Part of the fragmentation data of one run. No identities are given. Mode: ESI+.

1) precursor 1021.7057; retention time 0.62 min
- tall: 943.998
- medium: 945.064, 107.969, 691.030, 974.923, 101.004, 825.686, 975.060, 377.070, 631.728, 945.018
- short: 627.652, 924.789, 959.573, 944.965, 951.114, 946.089, 946.884, 948.360, 319.720, 484.799

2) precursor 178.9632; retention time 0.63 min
- tall: 101.007
- medium: 150.949, 152.953, 140.946

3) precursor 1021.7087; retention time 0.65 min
- tall: 943.991
- medium: 284.901, 739.729, 837.692, 775.538, 908.579, 101.000, 716.396, 696.108, 944.477, 947.030
- short: 709.016, 902.625, 945.101, 631.062, 480.666, 944.989, 946.007, 746.957, 946.252

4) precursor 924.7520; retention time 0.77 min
- tall: 922.009
- medium: 923.011
- short: 789.994, 789.987, 677.975, 321.931, 433.933, 565.964, 922.182, 566.944, 453.953, 543.964, 678.980, 790.992, 657.967, 299.931, 248.922, 775.344, 339.935, 337.955, 655.970, 922.267, 628.036, 645.695, 341.934, 657.961, 680.330, 155.979

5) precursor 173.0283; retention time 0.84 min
- tall: 116.002
- medium: 115.051, 148.943, 134.948, 120.957

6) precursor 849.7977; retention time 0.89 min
- tall: 807.991
- medium: 675.981, 451.965, 579.125, 466.968, 439.861, 496.734, 460.112, 511.804, 613.694, 155.988, 543.955, 424.003, 429.739, 765.841, 556.739, 805.762, 700.642, 809.042, 434.754, 649.762, 643.068, 638.574
- short: 812.942, 520.799, 547.859

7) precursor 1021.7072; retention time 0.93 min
- tall: 943.976
- medium: 944.991, 526.528, 722.419, 492.869, 756.310, 803.990, 862.997, 404.768, 610.769, 830.038, 904.235, 626.715, 945.990
- short: 790.010, 224.056, 778.179, 99.119, 374.312, 546.251

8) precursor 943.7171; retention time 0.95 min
- tall: 816.925, 496.375, 360.839, 498.977, 902.004, 753.625, 112.957, 940.122, 489.966, 759.669, 514.762, 790.973, 581.748, 546.777
- medium: 568.717, 615.051, 835.925, 789.697, 647.735, 615.663, 699.789
- short: 183.949, 503.852, 926.569

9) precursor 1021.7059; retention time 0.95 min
- tall: 943.979, 944.961, 945.010, 717.095
- medium: 735.066, 791.583, 944.068, 556.960, 796.821, 682.767, 735.103, 798.767, 408.891, 959.936, 519.991, 751.796, 734.068, 674.683
- short: 945.597, 946.681, 304.031, 352.700

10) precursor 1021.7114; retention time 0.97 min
- tall: 943.982
- medium: 944.998, 237.941, 817.875, 473.386, 519.482, 519.995, 944.123, 101.008, 443.249, 552.717, 373.419, 937.628, 564.737, 752.909, 777.657, 1005.946, 616.765
- short: 677.980, 927.563, 945.383, 945.989, 219.042, 333.292, 701.179

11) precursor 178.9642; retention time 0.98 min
- tall: 101.003
- medium: 121.031, 131.119, 103.919

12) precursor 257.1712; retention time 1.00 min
- tall: 134.961, 211.773
- medium: 169.063, 101.951, 154.085, 178.944, 130.957, 199.918, 183.914, 180.938, 236.951, 211.148

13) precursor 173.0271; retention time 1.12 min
- tall: 156.962, 138.954
- medium: 104.049, 128.988
- short: 109.074

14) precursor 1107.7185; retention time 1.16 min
- tall: 187.051
- medium: 549.382, 753.696, 185.046, 620.770, 400.030, 852.238, 873.641, 700.706, 648.962, 825.629, 1040.919, 789.983, 694.650, 192.981, 1039.166
- short: 885.523, 1065.969, 977.927, 810.612, 402.068

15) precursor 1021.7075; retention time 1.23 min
- tall: 943.982
- medium: 944.055, 775.577, 602.847, 945.071, 519.474, 663.891, 944.995
- short: 434.103, 607.380, 895.018, 622.934, 661.698, 946.002, 949.421, 748.585, 945.341, 976.695, 168.893

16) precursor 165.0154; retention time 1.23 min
- tall: 118.995, 138.047, 149.941, 152.958

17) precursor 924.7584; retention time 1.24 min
- tall: 922.008
- medium: 923.012
- short: 789.993, 565.958, 677.978, 791.002, 678.970, 229.924, 321.927, 341.936, 175.985, 454.934, 921.646, 566.020, 586.968, 250.906, 566.940, 563.951, 657.977, 697.779, 455.964, 475.931, 574.017, 739.427, 344.159, 545.958, 319.937, 248.927

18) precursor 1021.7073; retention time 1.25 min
- tall: 943.993
- medium: 945.004, 171.069, 431.015, 943.616, 594.097, 945.983, 357.918, 735.865, 101.004, 433.295, 421.164, 946.216, 1005.869, 658.697, 1005.970, 459.724, 596.880, 1006.943, 243.903, 919.108, 581.820, 946.995
- short: 684.719, 923.058, 948.826, 934.182, 922.001

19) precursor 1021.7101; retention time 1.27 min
- tall: 943.989, 944.955, 944.991, 431.297
- medium: 520.485, 367.142, 825.148, 864.740, 496.863, 529.016, 101.002, 947.006, 945.984, 674.467, 803.758, 944.966, 285.853, 165.216, 970.739, 816.754, 943.885, 744.795, 928.230
- short: 811.893, 943.194, 358.114, 945.329, 945.604

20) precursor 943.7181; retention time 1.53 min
- tall: 646.788, 107.969, 579.585, 770.751, 723.671, 454.915, 716.903, 715.742, 671.028
- medium: 817.118, 620.294, 504.661, 715.646, 677.058
- short: 558.840

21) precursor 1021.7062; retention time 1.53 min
- tall: 943.995
- medium: 944.977, 229.070, 943.805, 753.636, 945.689, 946.981, 685.661, 731.686, 638.720, 648.247, 793.286, 945.012
- short: 945.989, 346.841, 559.909, 722.023, 418.672, 660.972, 169.967, 942.998, 944.135, 944.239, 1001.960, 879.120

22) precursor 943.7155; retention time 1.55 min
- tall: 704.218, 156.949, 292.871, 525.894, 650.123, 737.631, 870.620, 490.817, 645.134, 594.762, 516.751, 627.079, 787.551
- medium: 444.931, 544.884, 555.050, 901.980, 928.526, 722.707, 748.084
- short: 506.142, 522.742, 670.595, 762.381

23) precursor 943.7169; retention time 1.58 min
- tall: 390.879, 519.846, 378.935, 376.950, 498.501, 223.127
- medium: 576.724, 517.031, 620.076, 639.711, 765.522, 537.827, 784.705, 843.706, 920.424, 720.735, 457.836, 391.017
- short: 418.381, 700.331, 813.305

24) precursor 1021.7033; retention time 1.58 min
- tall: 943.995
- medium: 944.985, 946.014, 747.997, 1010.419, 509.227, 723.467, 388.918
- short: 969.518, 580.813, 611.788, 769.978, 448.903, 752.664, 659.683, 911.972, 912.934, 684.667, 895.650

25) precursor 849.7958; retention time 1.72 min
- tall: 808.007
- medium: 292.868, 636.961, 650.098, 506.434, 563.976, 320.921, 808.992, 411.867, 312.037, 597.031, 812.194, 600.943, 656.967, 675.998, 695.017, 695.988
- short: 583.964, 675.961, 811.020, 705.788, 518.916

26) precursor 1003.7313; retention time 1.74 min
- tall: 944.030, 953.288, 187.042, 184.792, 719.752, 704.108, 755.780, 652.800, 755.030, 961.997, 728.691
- medium: 455.170, 699.237, 845.951, 463.037, 944.968, 974.240, 154.095, 945.041, 958.802, 943.970, 718.002, 922.001, 705.439, 673.061
- short: 257.098, 305.860

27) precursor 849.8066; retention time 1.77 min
- tall: 808.008
- medium: 654.948, 808.080, 297.930, 654.128, 662.979, 207.070, 675.945, 186.082, 308.958, 693.983, 809.218, 135.003, 467.141, 672.829, 676.743, 543.933, 813.493, 643.184, 695.972, 593.787, 810.017, 550.946, 807.673, 679.002, 620.731, 442.499
- short: 807.911

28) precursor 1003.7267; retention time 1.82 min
- tall: 943.979
- medium: 572.853, 565.745, 786.707, 350.971, 944.994, 741.620, 731.702, 980.785
- short: 554.496, 765.692

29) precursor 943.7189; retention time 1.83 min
- tall: 115.042, 107.969, 940.780, 621.916, 756.999, 631.107
- medium: 768.239, 552.371, 922.302, 603.765, 815.855, 510.184, 750.960, 790.871, 576.752, 567.739, 925.859, 927.465, 937.005, 791.818
- short: 586.599

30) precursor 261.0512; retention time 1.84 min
- tall: 198.923, 244.939
- medium: 196.918, 176.965

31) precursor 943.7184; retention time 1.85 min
- tall: 459.886, 132.985, 538.834, 703.775, 561.884, 735.913, 922.999, 798.908
- short: 533.452

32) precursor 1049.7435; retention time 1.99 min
- tall: 129.055
- medium: 597.824, 602.871, 737.058, 762.793, 186.993, 755.730, 1005.933
- short: 1005.857, 162.083, 236.825

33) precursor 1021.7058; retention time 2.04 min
- tall: 943.992
- medium: 107.965, 819.835, 571.917, 231.130, 790.733, 499.475, 692.816, 610.829, 838.853, 1005.940, 527.927, 944.247, 788.491, 744.839, 680.264, 873.819, 842.690, 868.831, 483.989, 486.012, 485.720, 682.201
- short: 842.627, 279.120

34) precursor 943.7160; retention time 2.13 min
- tall: 192.942, 400.914, 677.784, 442.478, 630.168, 587.600, 556.725, 733.987, 623.739, 821.693, 921.976, 205.041
- short: 123.101

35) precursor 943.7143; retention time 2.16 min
- tall: 158.959, 397.474, 115.034, 424.475, 498.888, 408.416, 414.882, 431.292, 693.061, 739.264, 566.702, 566.626, 648.079, 662.871, 790.984, 256.884, 672.581, 901.980, 501.897
- medium: 479.716, 567.801, 417.882, 803.645, 883.156, 749.217

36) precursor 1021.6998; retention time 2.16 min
- tall: 943.988
- medium: 717.873, 134.999, 101.002, 607.684, 933.586, 689.727, 486.558, 735.654, 944.982, 856.041, 773.644
- short: 611.847, 483.201, 234.281, 855.386, 963.837

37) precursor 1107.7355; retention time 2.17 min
- tall: 187.050
- medium: 789.960, 1031.730, 189.067, 569.862, 187.123, 185.794
- short: 785.681, 822.795, 921.372, 869.892, 1006.937, 1032.850, 363.813, 1028.964, 664.938, 516.737

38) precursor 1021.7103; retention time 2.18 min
- tall: 943.991
- medium: 744.593, 566.934, 945.015, 944.949, 531.146
- short: 737.258, 808.805, 627.707, 209.998, 239.094, 274.789, 437.325

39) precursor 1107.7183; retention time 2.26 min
- tall: 187.048
- medium: 840.651, 185.114, 894.703, 185.044, 765.831, 188.053, 479.978
- short: 944.963, 1079.050, 1077.417

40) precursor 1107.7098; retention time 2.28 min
- tall: 187.050
- medium: 244.996, 182.900, 719.806, 159.973, 134.999, 691.695, 881.578, 1037.910, 229.863, 187.093, 994.955, 1022.960, 924.027, 929.935, 922.007
- short: 354.797, 723.382, 977.965, 443.907, 925.280, 168.107, 692.899

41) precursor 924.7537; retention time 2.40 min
- tall: 922.010
- medium: 923.010
- short: 789.993, 677.980, 247.936, 565.959, 678.989, 543.932, 431.947, 545.959, 807.999, 566.945, 319.950, 453.941, 584.961, 563.958, 433.952, 454.961, 678.377, 790.992, 179.979, 920.928, 219.065, 564.001, 190.955, 229.933, 482.988, 891.387

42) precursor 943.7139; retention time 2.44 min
- tall: 685.688, 591.418, 729.154, 745.904, 498.675, 762.855, 595.748, 366.803, 791.662
- medium: 839.734, 753.631, 539.888
- short: 279.940, 938.708

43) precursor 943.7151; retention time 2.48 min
- tall: 506.765, 673.785, 206.841, 154.098, 389.833, 293.867, 527.836, 547.779, 489.993, 921.971, 711.792, 695.731, 107.969
- medium: 915.992, 717.794, 747.807, 901.999, 201.012, 109.842

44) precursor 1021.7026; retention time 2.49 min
- tall: 943.996
- medium: 877.027, 944.994, 811.786, 526.515, 419.043, 807.583, 717.735, 707.354, 698.611, 726.565, 580.703, 696.639, 732.861
- short: 709.028, 198.002, 261.144

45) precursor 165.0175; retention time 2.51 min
- tall: 108.048, 120.020, 129.026, 138.052, 139.052, 135.057, 105.046
- medium: 133.017, 138.075, 151.049

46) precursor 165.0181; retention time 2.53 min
- tall: 138.054, 121.988
- medium: 118.013, 125.005, 108.050, 128.963, 123.045, 150.043
- short: 138.106

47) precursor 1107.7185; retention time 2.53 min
- tall: 187.046
- medium: 144.060, 634.176, 961.269, 188.042, 674.074, 884.991, 613.813, 185.038, 944.999, 189.056, 460.895
- short: 448.851, 581.912, 792.900, 944.002, 806.396, 575.329, 596.438, 902.113

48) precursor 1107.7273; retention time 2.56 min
- tall: 187.048
- medium: 113.030, 188.056, 431.880, 185.036, 786.681, 433.955, 678.002, 1025.553, 765.832, 1011.642, 790.616, 691.088, 741.665, 827.421, 1039.989
- short: 792.598, 943.996, 625.620, 357.255, 677.204

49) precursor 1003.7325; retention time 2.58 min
- tall: 207.050, 311.124, 862.787, 698.690, 943.999, 698.774, 699.732, 243.208, 570.727, 923.018, 944.981, 373.416, 765.617
- medium: 729.659, 577.858, 997.625, 420.238, 565.964

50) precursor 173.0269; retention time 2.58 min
- tall: 156.957
- medium: 159.091, 164.060, 128.356

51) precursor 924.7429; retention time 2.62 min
- tall: 922.007
- medium: 923.010
- short: 677.979, 789.984, 565.967, 545.951, 790.999, 433.948, 454.931, 341.930, 788.653, 473.958, 516.453, 920.220, 566.949, 922.836, 321.927, 771.073, 249.006, 566.016, 613.394, 555.009, 581.759, 676.016, 734.441, 537.690, 812.007, 923.116

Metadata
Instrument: maXis
Preparation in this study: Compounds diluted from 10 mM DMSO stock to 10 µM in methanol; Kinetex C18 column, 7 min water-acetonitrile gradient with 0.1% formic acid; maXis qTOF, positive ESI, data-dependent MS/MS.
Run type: standard
Method: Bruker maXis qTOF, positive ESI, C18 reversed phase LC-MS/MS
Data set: NIH Natural Products Library
